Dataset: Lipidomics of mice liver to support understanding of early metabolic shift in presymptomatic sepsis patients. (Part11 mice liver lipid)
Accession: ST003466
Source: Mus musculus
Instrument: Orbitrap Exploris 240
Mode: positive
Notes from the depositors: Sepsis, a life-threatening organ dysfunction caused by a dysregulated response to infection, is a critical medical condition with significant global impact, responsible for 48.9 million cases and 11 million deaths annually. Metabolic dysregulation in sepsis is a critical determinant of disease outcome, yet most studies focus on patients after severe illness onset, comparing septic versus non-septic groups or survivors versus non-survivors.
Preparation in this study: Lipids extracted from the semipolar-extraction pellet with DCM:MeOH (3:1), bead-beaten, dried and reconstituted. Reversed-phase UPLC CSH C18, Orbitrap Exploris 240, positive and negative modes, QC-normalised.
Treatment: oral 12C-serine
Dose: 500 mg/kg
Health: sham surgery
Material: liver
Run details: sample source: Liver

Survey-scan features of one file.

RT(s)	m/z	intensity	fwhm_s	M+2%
450	202.149	9.2e5	7	-
450	202.400	6.2e5	4	-
451	880.591	2.3e6	7	-
451	795.067	1.7e6	3	-
451	1181.837	1.6e6	3	-
451	802.549	1.1e6	4	-
451	202.143	7.2e5	3	-
452	803.055	1.9e6	5	-
452	1173.847	1.8e6	4	-
453	792.587	1.1e6	7	-
455	399.264	1.6e6	11	-
455	227.452	1.5e6	11	-
456	1160.338	2.6e6	10	-
457	227.448	1.3e6	10	-
457	771.063	1.6e6	5	-
458	1157.829	2.5e6	5	-
458	669.154	2.0e6	6	-
458	1190.320	1.5e6	5	-
459	831.656	1.4e6	3	-
459	1172.339	1.1e6	7	-
459	1183.328	2.4e6	6	-
460	744.197	2.4e6	9	-
460	805.269	1.8e6	5	-
460	811.539	1.5e6	6	-
460	1224.808	9.0e5	3	-
460	1182.332	2.3e6	6	-
460	804.263	2.1e6	5	-
460	690.510	1.1e6	7	-
460	1198.314	9.8e5	3	-
461	848.542	2.0e6	7	-
461	1172.832	1.1e6	7	-
461	914.527	1.1e6	5	-
461	791.054	1.0e6	7	-
462	1161.851	1.4e6	5	-
462	865.531	8.1e5	5	-
462	1162.347	5.8e5	4	-
462	704.519	5.4e5	12	-
463	804.555	1.2e6	16	-
463	1195.336	1.0e6	3	-
463	942.529	6.2e5	6	-
463	768.553	8.9e5	7	-
463	1208.342	4.5e5	5	-
463	911.509	4.3e5	5	-
464	794.061	1.2e6	9	-
465	940.544	5.7e5	16	-
465	1209.348	5.3e5	7	-
465	304.300	2.6e5	4	-
466	686.220	8.3e5	11	-
466	869.542	5.0e5	13	-
466	936.525	4.6e5	12	-
466	389.397	4.6e5	14	-
466	866.523	4.2e5	5	-
466	242.121	2.2e5	5	-
467	831.568	8.3e5	7	-
467	968.540	6.6e5	12	-
467	445.120	2.6e5	9	-
468	874.558	1.1e6	13	-
468	796.079	9.2e5	9	-
468	411.770	7.7e5	10	-
468	891.545	5.1e5	14	-
468	730.541	2.9e5	5	-
468	821.546	2.7e5	9	-
468	430.381	1.6e6	3	-
468	728.269	1.2e6	6	48
468	842.567	9.4e5	9	-
468	803.556	8.6e5	9	-
468	717.587	5.8e5	8	-
468	593.159	4.4e5	8	-
468	1499.093	4.2e5	5	-
468	770.572	3.7e5	11	-
469	788.547	5.0e5	7	-
469	1184.803	4.6e5	7	-
469	870.543	3.5e5	9	-
470	816.553	1.7e6	9	21
470	868.539	1.2e6	12	-
470	854.230	8.7e5	8	-
470	824.472	8.2e5	10	-
470	855.231	8.1e5	7	-
470	864.526	6.6e5	14	-
470	688.215	6.4e5	9	-
470	706.227	4.8e5	5	-
470	1176.319	4.2e5	6	-
470	1173.316	3.9e5	4	-
470	882.259	3.9e5	8	-
470	795.572	1.6e6	9	-
470	782.030	1.4e6	7	-
470	807.066	1.2e6	9	-
470	856.584	9.1e5	9	-
470	793.018	5.5e5	5	-
470	1498.082	5.4e5	7	-
470	816.591	5.4e5	11	-
471	813.609	1.4e6	8	-
471	843.574	4.9e5	9	-
471	872.554	4.8e5	10	-
471	782.617	4.1e5	8	-
471	742.573	4.1e5	9	-
471	468.389	3.1e5	7	-
472	778.472	1.6e6	9	-
472	853.228	1.1e6	8	-
472	846.457	6.9e5	11	-
